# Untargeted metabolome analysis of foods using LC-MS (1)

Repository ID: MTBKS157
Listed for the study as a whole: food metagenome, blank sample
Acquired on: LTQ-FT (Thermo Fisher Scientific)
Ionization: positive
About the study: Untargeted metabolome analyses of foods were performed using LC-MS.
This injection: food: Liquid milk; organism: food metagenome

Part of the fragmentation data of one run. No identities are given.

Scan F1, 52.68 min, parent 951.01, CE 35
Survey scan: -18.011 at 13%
'880.325': 100
'915.113': 81
'930.602': 81
'844.650': 80
'941.375': 60
'819.092': 59
'830.296': 58
'922.694': 48
'899.689': 45
'907.483': 43
'932.701': 34
'923.359': 34
'895.664': 34
'864.249': 31
'857.349': 30
'492.906': 30
'887.911': 26
'924.844': 25
'836.694': 24
'615.016': 23
'799.636': 23
'925.670': 21
'850.611': 20
'889.506': 19
'633.433': 18
'903.554': 17
'469.831': 16
'897.559': 14
'516.526': 14
'625.065': 13
'441.520': 13
'704.924': 13
'832.100': 13
'833.672': 13
'804.794': 12
'709.186': 12

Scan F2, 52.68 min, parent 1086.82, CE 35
'1005.142': 100
'1033.796': 94
'1044.328': 91
'999.786': 19
'624.674': 17
'977.509': 15
'843.369': 13
'924.200': 11

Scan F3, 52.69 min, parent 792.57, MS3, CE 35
'735.949': 100
'781.690': 14
'551.128': 12
'704.657': 11
'770.619': 9
'550.096': 9
'736.947': 9
'367.280': 8
'607.578': 7
'517.911': 7
'606.958': 6
'324.237': 5
'342.577': 4
'741.388': 4
'668.553': 4
'679.448': 4
'563.271': 3
'721.906': 3

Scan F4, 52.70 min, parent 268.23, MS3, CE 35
'212.089': 100
'252.214': 4

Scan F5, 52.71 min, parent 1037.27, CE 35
'762.617': 100
'1010.392': 93
'855.735': 72
'1011.319': 48
'994.523': 44
'822.898': 40
'836.782': 24
'923.854': 19
'795.247': 11
'797.299': 11

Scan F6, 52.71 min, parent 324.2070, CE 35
'268.162': 100
'212.089': 5

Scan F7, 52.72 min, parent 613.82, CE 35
'596.274': 100
'595.647': 78
'569.337': 52
'553.040': 47
'381.990': 42
'567.191': 41

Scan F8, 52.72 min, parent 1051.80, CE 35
'1018.486': 100
'1034.786': 31
'934.422': 20
'830.847': 19
'993.174': 13
'1016.092': 12
'963.899': 9
'361.970': 9
'742.757': 8

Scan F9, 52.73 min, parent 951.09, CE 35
'905.752': 100
'929.497': 76
'914.142': 73
'483.350': 37
'838.618': 23
'506.257': 21
'688.264': 19
'884.773': 17
'655.236': 15
'479.345': 13
'478.698': 8
'775.579': 7
'537.589': 7
'279.975': 7
'597.447': 6

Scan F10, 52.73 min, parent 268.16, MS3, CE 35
'212.140': 100
'252.285': 5

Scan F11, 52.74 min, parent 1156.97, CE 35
'1096.754': 100
'1108.539': 75
'1138.297': 35
'448.063': 35
'1094.999': 22
'1089.885': 22
'899.954': 18
'625.546': 16
'838.039': 13
'517.598': 11
'1139.804': 10
'731.095': 10
'397.356': 10
'781.560': 9
'783.473': 8

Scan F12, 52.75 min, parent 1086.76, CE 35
'1037.991': 100
'852.065': 79
'672.861': 71
'840.549': 65
'1038.868': 60
'1055.842': 50
'994.339': 48
'863.008': 44
'759.441': 38
'674.577': 24
'952.024': 19
'1039.882': 18
'821.013': 8

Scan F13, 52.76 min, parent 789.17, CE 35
'732.654': 100
'771.242': 83
'593.420': 76
'645.427': 69
'441.283': 14

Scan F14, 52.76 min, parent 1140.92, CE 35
'1025.278': 100
'352.990': 27
'1114.339': 9
'547.823': 5

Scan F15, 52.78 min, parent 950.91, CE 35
'903.041': 100
'921.037': 84
'928.239': 83
'931.911': 82
'827.419': 64
'915.185': 59
'778.157': 57
'887.885': 53
'897.310': 33
'899.158': 26
'794.532': 24
'492.500': 22
'796.103': 19
'878.510': 17
'494.536': 16
'636.225': 14
'432.825': 14
'638.392': 13
'909.651': 12
'838.634': 12
'925.152': 11
'929.342': 10
'907.554': 10
'737.612': 9
'917.404': 8
'736.961': 8
'747.567': 8
'877.158': 7
'934.599': 7
'933.082': 6
'864.624': 5
'826.727': 5
'365.149': 4
'822.638': 3

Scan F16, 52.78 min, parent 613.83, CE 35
'297.069': 100
'595.224': 86
'550.237': 81
'275.110': 79
'368.699': 77
'427.202': 71
'415.163': 63
'581.799': 52
'433.444': 52
'596.440': 47
'599.525': 40
'600.204': 32
'448.512': 18

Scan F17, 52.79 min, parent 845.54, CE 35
'833.181': 100
'752.926': 83
'825.807': 67
'836.142': 58
'800.752': 57
'753.628': 49
'310.193': 38
'823.164': 35
'439.263': 32
'599.518': 28
'828.502': 28
'820.933': 28
'620.476': 19
'790.062': 19
'763.413': 17
'363.935': 13
'817.697': 12
'630.559': 11

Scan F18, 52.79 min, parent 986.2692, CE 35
'969.586': 100
'958.885': 37
'965.180': 23
'881.610': 21
'946.943': 17
'949.443': 17
'954.758': 15
'965.969': 14
'944.709': 12
'966.827': 12
'863.688': 12
'970.619': 11
'939.562': 10
'957.610': 9
'898.726': 9
'909.318': 9
'899.938': 8
'670.938': 8
'736.748': 7
'748.787': 6
'878.722': 6
'787.440': 6
'946.253': 6
'678.559': 5
'754.940': 5
'726.817': 5
'731.093': 5
'872.139': 5
'362.177': 5
'968.535': 5
'732.951': 5
'790.441': 4
'503.844': 4
'886.687': 4
'641.951': 4
'952.837': 4

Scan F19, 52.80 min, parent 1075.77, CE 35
'1011.250': 100
'1010.357': 86
'953.729': 72
'1053.991': 57
'941.240': 32
'944.446': 32
'742.631': 23
'684.967': 18
'1058.010': 17
'1058.625': 13
'1034.382': 8

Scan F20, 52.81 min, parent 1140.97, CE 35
'1044.217': 100
'887.802': 92
'1112.109': 57
'991.139': 45
'1078.204': 26
'609.594': 25
'958.610': 17
'434.760': 10
'1088.389': 9
'797.177': 7
'978.746': 5

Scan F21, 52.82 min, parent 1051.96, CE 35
'1035.320': 100
'954.238': 64
'439.248': 57
'978.768': 41
'1010.275': 38
'633.970': 33
'480.101': 30
'943.252': 26
'898.682': 24
'982.405': 20
'935.273': 11

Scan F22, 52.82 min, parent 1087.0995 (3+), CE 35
'1982.074': 100
'1994.623': 69
'1977.924': 44
'1985.007': 26
'1969.774': 25
'1979.025': 19
'1955.103': 18
'1988.934': 14
'1951.795': 13
'1967.095': 13
'1204.256': 12
'1898.271': 12
'1987.202': 10
'999.137': 9
'1920.521': 9
'1912.135': 9
'1961.631': 8
'1925.607': 7
'1934.973': 7
'1996.402': 6
'1150.414': 6
'1075.125': 6
'1126.680': 6
'1960.977': 5
'1264.834': 5
'1651.868': 5
'1922.052': 5
'1533.024': 5
'1977.252': 4
'1960.231': 4
'1991.760': 4
'1965.828': 4
'1208.905': 4
'1991.091': 4
'1888.007': 4
'1942.260': 3

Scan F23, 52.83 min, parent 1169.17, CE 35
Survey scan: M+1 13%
'884.976': 100
'630.620': 89
'402.317': 51
'1130.182': 42
'913.593': 41
'1139.473': 35
'999.545': 30
'555.567': 29
'1069.528': 29
'768.665': 20
'639.221': 15
'894.513': 14
'420.475': 12

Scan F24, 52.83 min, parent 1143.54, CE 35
'630.468': 100
'1021.759': 68
'1065.646': 59
'1123.139': 39
'948.316': 27
'1002.348': 24
'1100.437': 24
'586.502': 19
'475.281': 16
'869.063': 13
'852.578': 11
'485.125': 10
'996.311': 7
'876.338': 6
'770.776': 5

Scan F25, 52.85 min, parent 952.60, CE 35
'787.898': 100
'831.442': 78
'937.572': 76
'517.000': 66
'935.366': 65
'754.554': 65
'848.404': 58
'852.554': 52
'930.714': 41
'943.473': 33
'936.063': 22
'854.082': 18
'743.489': 15
'584.664': 13
'648.734': 12
'834.589': 11
'325.930': 9
'829.887': 8
'886.747': 8
'859.662': 8
'906.137': 7
'775.186': 7
'776.594': 7
'484.501': 6
'896.098': 5
'864.531': 4
'947.861': 4
'918.300': 3

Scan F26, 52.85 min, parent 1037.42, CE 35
'927.642': 100
'822.834': 59
'968.082': 34
'762.019': 31
'673.747': 22
'1009.420': 20
'599.583': 20
'988.182': 19
'974.581': 13
'1012.377': 8
'955.763': 6
'402.189': 4

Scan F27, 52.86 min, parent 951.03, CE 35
'834.861': 100
'887.667': 76
'917.052': 40
'919.375': 24
'836.198': 23
'471.541': 22
'866.895': 21
'850.616': 19
'884.529': 16
'575.432': 16
'640.314': 12
'665.323': 11
'900.826': 10
'926.082': 9
'314.231': 8
'422.204': 8
'928.835': 8
'385.214': 5
'883.478': 5
'441.509': 4

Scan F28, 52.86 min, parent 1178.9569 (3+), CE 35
'1991.758': 100
'1999.449': 95
'1984.570': 43
'1994.135': 39
'1990.145': 29
'1946.158': 28
'1496.093': 21
'1135.260': 21
'1943.548': 19
'1972.191': 17
'1922.359': 16
'1921.672': 16
'1998.701': 14
'1161.299': 13
'1837.422': 13
'1976.417': 13
'1938.976': 13
'1995.053': 12
'1980.958': 12
'1998.005': 12
'1990.890': 10
'1129.284': 10
'1091.366': 10
'1242.352': 10
'1953.099': 9
'1155.414': 9
'1979.341': 8
'1097.695': 8
'1980.223': 8
'1957.013': 7
'1691.949': 7
'1123.592': 7
'1962.585': 7
'988.635': 7
'1986.242': 7
'1596.611': 6

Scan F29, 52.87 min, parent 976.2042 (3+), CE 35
'1923.264': 100
'1911.952': 97
'1984.384': 81
'1348.443': 65
'1988.364': 41
'936.874': 34
'1991.344': 33
'1980.903': 33
'1956.535': 31
'1243.325': 31
'1973.602': 30
'1151.919': 28
'1883.781': 25
'1980.043': 23
'1079.837': 22
'1999.657': 21
'916.449': 21
'1019.233': 21
'959.958': 20
'1078.596': 20
'1933.295': 20
'1971.424': 19
'1014.584': 19
'1997.848': 19
'899.119': 17
'1993.125': 17
'1465.715': 16
'1054.147': 15
'1026.918': 15
'788.788': 15
'1064.314': 13
'1774.732': 13
'1227.170': 13
'954.587': 13
'859.890': 13
'1955.051': 12

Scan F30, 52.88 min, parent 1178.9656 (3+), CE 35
'1918.943': 100
'1860.528': 37
'1961.315': 34
'1959.138': 33
'1985.465': 27
'1984.478': 25
'1996.995': 23
'1135.356': 22
'1998.922': 21
'1982.672': 17
'1975.876': 13
'1129.156': 12
'1992.489': 10
'1973.537': 9
'1954.229': 9
'1988.124': 9
'1979.725': 9
'1894.943': 8
'1949.280': 8
'1058.728': 7
'1158.010': 7
'1960.000': 7
'1088.668': 7
'1140.348': 7
'1242.468': 6
'1983.550': 6
'1596.820': 6
'1280.621': 6
'1141.468': 6
'1304.598': 6
'1108.438': 6
'1947.193': 6
'1457.718': 6
'1958.404': 6
'1587.468': 6
'1994.754': 5

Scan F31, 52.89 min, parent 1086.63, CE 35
'956.979': 100
'1013.149': 79
'1046.574': 75
'536.784': 47
'1017.196': 44
'933.396': 41
'937.846': 21
'854.411': 18
'963.892': 13
'441.330': 9
'421.092': 7
'471.176': 7
'330.914': 6

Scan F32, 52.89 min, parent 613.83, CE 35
'595.898': 100
'413.232': 73
'585.835': 53
'569.541': 48
'604.793': 41
'574.356': 38
'293.013': 27
'385.229': 26
'341.232': 26
'555.100': 23
'500.194': 19
'536.009': 19
'369.207': 17
'336.730': 17
'473.002': 15
'594.991': 11
'585.015': 9
'451.050': 8

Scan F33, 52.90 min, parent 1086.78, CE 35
'1030.852': 100
'867.625': 18
'1042.531': 14
'789.265': 13
'627.852': 7

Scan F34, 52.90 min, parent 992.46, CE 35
'969.724': 100
'972.549': 33
'772.998': 27
'881.810': 20
'492.407': 17
'897.099': 14
'609.388': 14
'965.920': 12
'965.249': 11
'675.799': 11
'743.213': 11
'963.599': 11
'861.339': 10
'970.989': 10
'834.157': 10
'726.181': 7
'849.597': 7
'956.077': 7
'727.368': 6
'881.145': 6
'684.370': 6
'883.458': 5
'757.286': 5
'583.537': 5
'975.760': 4
'631.300': 4
'904.946': 4
'433.448': 4
'441.396': 4
'904.038': 3
'359.048': 3
'602.330': 3
'860.537': 3
'517.204': 3
'898.839': 3
'759.648': 2

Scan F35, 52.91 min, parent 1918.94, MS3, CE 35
'1863.570': 100
'1915.865': 78
'1898.448': 74
'1865.608': 53
'1886.041': 48
'1876.640': 48
'1893.627': 32
'1917.080': 29
'1862.469': 27
'1906.944': 27
'1908.645': 26
'1907.618': 25
'1873.828': 24
'1800.374': 22
'1897.627': 14
'1866.545': 14
'1840.122': 13
'1854.103': 13
'1888.657': 12
'1901.264': 11
'1856.168': 11
'1913.882': 10
'1911.000': 9
'1687.386': 8
'1799.418': 8
'1772.534': 8
'1906.230': 8
'1843.243': 7
'1875.067': 7
'1637.343': 7
'1774.180': 7
'1864.761': 6
'1887.913': 6
'1746.817': 5
'1714.692': 5
'1822.337': 5

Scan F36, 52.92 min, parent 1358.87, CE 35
'1225.988': 100
'894.003': 39
'1094.187': 29
'1007.534': 27
'1014.424': 24
'1268.579': 11

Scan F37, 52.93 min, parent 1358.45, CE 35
'1267.571': 100
'1131.019': 37
'1159.234': 20

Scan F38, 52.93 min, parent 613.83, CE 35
'558.220': 100
'602.184': 72
'467.442': 46
'552.380': 24
'355.419': 22

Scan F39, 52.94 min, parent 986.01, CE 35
'969.693': 100
'903.256': 69
'947.573': 66
'743.192': 57
'866.267': 49
'674.413': 43
'726.218': 37
'924.002': 37
'960.099': 36
'864.825': 34
'719.041': 33
'946.856': 33
'954.071': 29
'856.059': 25
'654.535': 24
'940.439': 23
'898.763': 21
'839.896': 21
'792.202': 20
'762.646': 18
'917.349': 15
'968.790': 15
'966.424': 14
'755.017': 12
'844.428': 12
'977.879': 10
'956.819': 9
'968.028': 9
'846.065': 8
'911.193': 8
'957.598': 8
'826.547': 8
'951.694': 8
'784.891': 7
'694.033': 6
'818.237': 6

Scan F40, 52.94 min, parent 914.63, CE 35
'807.137': 100
'803.502': 98
'521.151': 93
'897.166': 69
'729.516': 68
'876.660': 42
'787.965': 31
'894.581': 30
'901.094': 28
'826.169': 25
'762.292': 21
'851.318': 18
'885.718': 17
'850.433': 16
'828.128': 16
'886.440': 16
'857.316': 16
'864.590': 13
'795.893': 11
'879.507': 9
'636.112': 9
'751.933': 7
'860.538': 6
'759.656': 5
